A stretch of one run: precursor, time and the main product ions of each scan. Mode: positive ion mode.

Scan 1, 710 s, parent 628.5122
peak_mz,Abundance
611.4587,0.04
517.4156,0.15
516.4128,1.00
515.5099,0.08
490.3725,0.04
489.3801,0.27
474.4103,0.06
377.3123,0.04
139.9816,0.07

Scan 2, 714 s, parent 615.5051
peak_mz,Abundance
598.4110,1.00
597.4374,0.86
595.8160,0.28
595.1957,0.22
572.3867,0.30
555.3758,0.26
531.2044,0.35
529.7349,0.23
517.6107,0.20
503.5292,0.41
502.4322,0.30
501.5900,0.29
320.3572,0.50
318.2678,0.45

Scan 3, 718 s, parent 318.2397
peak_mz,Abundance
318.2443,0.97
302.2166,0.07
301.1719,0.48
300.2374,1.00
290.2870,0.58
283.2519,0.10
274.2694,0.14
273.2765,0.07
272.2977,0.22
263.2812,0.14
260.2206,0.09
258.1614,0.19
199.0980,0.07
149.0934,0.09

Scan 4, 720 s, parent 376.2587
peak_mz,Abundance
359.3423,0.30
358.2645,1.00
321.2218,0.08
320.2152,0.76
319.1611,0.17
318.2762,0.26
306.2115,0.24
303.2611,0.10
302.2382,0.44
294.2735,0.10
293.2220,0.80
292.2593,0.81
264.2380,0.13
209.1909,0.17

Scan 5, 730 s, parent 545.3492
peak_mz,Abundance
528.2569,0.26
527.3188,1.00
510.2151,0.13
490.2082,0.15
489.2153,0.16
485.3459,0.53
471.3608,0.26
462.9291,0.13
461.0902,0.13
460.2217,0.13
457.3870,0.17
391.2720,0.12
291.2047,0.12
217.1658,0.14

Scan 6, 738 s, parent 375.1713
peak_mz,Abundance
375.1724,0.44
319.1095,1.00
263.0470,0.60

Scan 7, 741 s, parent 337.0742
peak_mz,Abundance
319.2165,1.00
309.2949,0.08
301.2750,0.12
295.2473,0.13
291.1409,0.06
281.1700,0.06
279.2181,0.08
277.2642,0.17
265.1200,0.06
263.0938,0.05
249.1701,0.06
223.0621,0.06
221.1702,0.07
215.1084,0.08

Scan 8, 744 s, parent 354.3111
peak_mz,Abundance
337.3092,0.42
336.2440,0.33
319.2270,0.05
318.2365,1.00
309.2744,0.08
308.1886,0.04
298.2383,0.03
294.2089,0.02
268.9873,0.03
239.1147,0.03
233.0398,0.11
175.0389,0.37
137.1120,0.03
103.0173,0.88

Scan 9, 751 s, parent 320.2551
peak_mz,Abundance
303.2436,0.11
302.3008,0.25
285.3020,0.04
274.3018,0.03
264.0973,1.00
263.0457,0.41
262.2846,0.03
260.1379,0.03
257.2036,0.02

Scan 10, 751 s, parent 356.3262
peak_mz,Abundance
333.9908,0.14
318.2416,1.00
310.3810,0.12
248.1115,0.12
238.2162,0.13
234.1202,0.51
233.1170,0.40
153.9589,0.11
149.0606,0.16
133.0866,0.11
130.8950,0.12

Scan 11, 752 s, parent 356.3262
peak_mz,Abundance
339.3230,0.26
338.2143,1.00
320.3680,0.06
318.2491,0.87
312.1308,0.07
310.3456,0.11
300.2831,0.14
298.1364,0.07
284.2570,0.06
235.1219,0.07
234.0631,0.47
233.1270,0.18
199.1706,0.05
103.0196,0.06

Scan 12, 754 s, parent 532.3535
peak_mz,Abundance
532.3551,0.03
487.2978,0.19
431.2346,0.64
375.1723,1.00
319.1103,0.05

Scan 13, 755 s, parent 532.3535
peak_mz,Abundance
523.5928,0.03
515.4848,0.11
487.3369,1.00
486.6635,0.06
431.1984,0.29

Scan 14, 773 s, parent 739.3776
peak_mz,Abundance
722.4849,0.18
721.5842,0.33
703.8467,0.15
695.3558,0.19
677.6760,0.35
665.6139,0.12
654.3462,0.15
641.6774,0.25
545.5028,1.00
531.4218,0.33
455.3199,0.15
442.2640,0.17
325.3110,0.11
253.2443,0.17

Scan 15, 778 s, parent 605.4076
peak_mz,Abundance
547.4366,1.00
546.4839,0.20
545.3938,0.03
509.3237,0.04
265.2627,0.08

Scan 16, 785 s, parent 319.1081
peak_mz,Abundance
319.1096,0.63
263.0470,1.00

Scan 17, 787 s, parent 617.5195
peak_mz,Abundance
601.4926,0.07
600.6497,0.43
599.7372,0.18
574.1618,0.09
571.4824,0.05
559.5350,0.84
558.7075,0.05
557.7845,0.05
545.4261,0.33
533.3764,0.11
532.3180,0.73
505.5535,0.06
437.3823,0.08
320.2738,1.00

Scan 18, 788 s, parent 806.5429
peak_mz,Abundance
719.4581,0.27
658.7861,0.05
646.1080,0.06
607.5547,0.20
607.2413,0.07
587.6526,0.05
531.2595,0.18
509.2785,1.00
357.7589,0.05
320.2562,0.86
298.7675,0.05
253.0689,0.05
161.0396,0.05
122.1111,0.06

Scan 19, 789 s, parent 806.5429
peak_mz,Abundance
789.7005,0.03
788.7159,0.04
719.6186,0.03
621.6496,0.04
607.6612,0.23
606.7388,0.05
605.7244,0.03
509.3374,0.50
320.2850,1.00

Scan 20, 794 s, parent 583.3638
peak_mz,Abundance
566.5090,0.27
565.5175,0.20
539.4875,0.13
530.7755,0.09
525.3688,1.00
523.3549,0.13
510.2692,0.10
507.3278,0.10
501.4914,0.08
482.3638,0.08
453.3006,0.10
415.3865,0.08
395.1713,0.09
269.1942,0.06

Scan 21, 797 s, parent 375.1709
peak_mz,Abundance
375.1727,0.59
319.1096,1.00
263.0471,0.47

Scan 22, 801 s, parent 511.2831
peak_mz,Abundance
503.0678,0.10
494.4356,0.04
493.5146,0.10
455.2841,0.36
454.2466,1.00
453.2760,0.21
451.3645,0.06

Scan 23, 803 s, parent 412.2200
peak_mz,Abundance
412.2206,0.57
369.2144,0.04
356.1583,0.72
355.1502,1.00
313.1525,0.20
257.0900,0.04

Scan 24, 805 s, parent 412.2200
peak_mz,Abundance
395.4222,0.03
394.2928,0.04
369.2969,0.13
357.1908,0.03
356.2217,1.00
355.2218,0.37
313.1956,0.08

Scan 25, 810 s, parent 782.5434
peak_mz,Abundance
765.6642,0.09
764.6457,0.13
763.8226,0.12
747.6407,0.06
746.6470,0.06
724.8542,0.06
723.7251,0.34
697.3033,0.08
611.5542,0.06
532.3853,0.07
531.5073,0.12
487.4380,0.10
431.3341,0.10
296.2529,1.00

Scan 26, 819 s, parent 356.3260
peak_mz,Abundance
339.3273,0.27
338.3624,1.00
320.3702,0.32
318.3264,0.96
314.1640,0.18
313.2634,0.47
311.3860,0.17
310.3152,0.18
300.2766,0.25
299.2235,0.16
298.2787,0.17
256.2104,0.20
255.1630,0.20
234.1601,0.23

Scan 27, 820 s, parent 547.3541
peak_mz,Abundance
539.0818,0.03
538.3878,0.10
530.4401,0.11
529.3832,0.19
525.2565,0.02
489.2975,0.05
488.3357,0.12
487.3059,1.00
485.7633,0.03
461.5650,0.03
431.2701,0.02
353.3331,0.03
207.9680,0.03

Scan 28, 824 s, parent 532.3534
peak_mz,Abundance
488.3006,0.18
432.2377,0.75
431.2339,0.16
376.1753,1.00
375.1722,0.45
339.2893,0.10
320.1112,0.05
319.1105,0.04
195.0030,0.20
128.9533,0.05

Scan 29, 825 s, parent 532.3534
peak_mz,Abundance
516.3362,0.05
488.2971,1.00
487.2596,0.11
432.2068,0.24
431.2106,0.07
194.9843,0.02

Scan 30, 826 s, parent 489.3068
peak_mz,Abundance
433.2411,0.17
432.2394,0.04
431.2278,0.03
377.2514,0.04
377.1783,1.00
376.1753,0.61
375.1743,0.09
321.1155,0.14
320.1127,0.16
319.1084,0.03

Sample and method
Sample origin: Homo sapiens
MS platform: LTQ Orbitrap Velos
Study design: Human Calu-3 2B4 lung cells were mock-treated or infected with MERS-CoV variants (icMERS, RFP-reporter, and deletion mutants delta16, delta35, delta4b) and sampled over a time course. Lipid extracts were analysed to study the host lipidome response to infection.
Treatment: MERS-CoV expressing RFP infection
Method: lipidomics, positive mode
Time: 12 hours
Material: Calu-3 2B4 cells
Title: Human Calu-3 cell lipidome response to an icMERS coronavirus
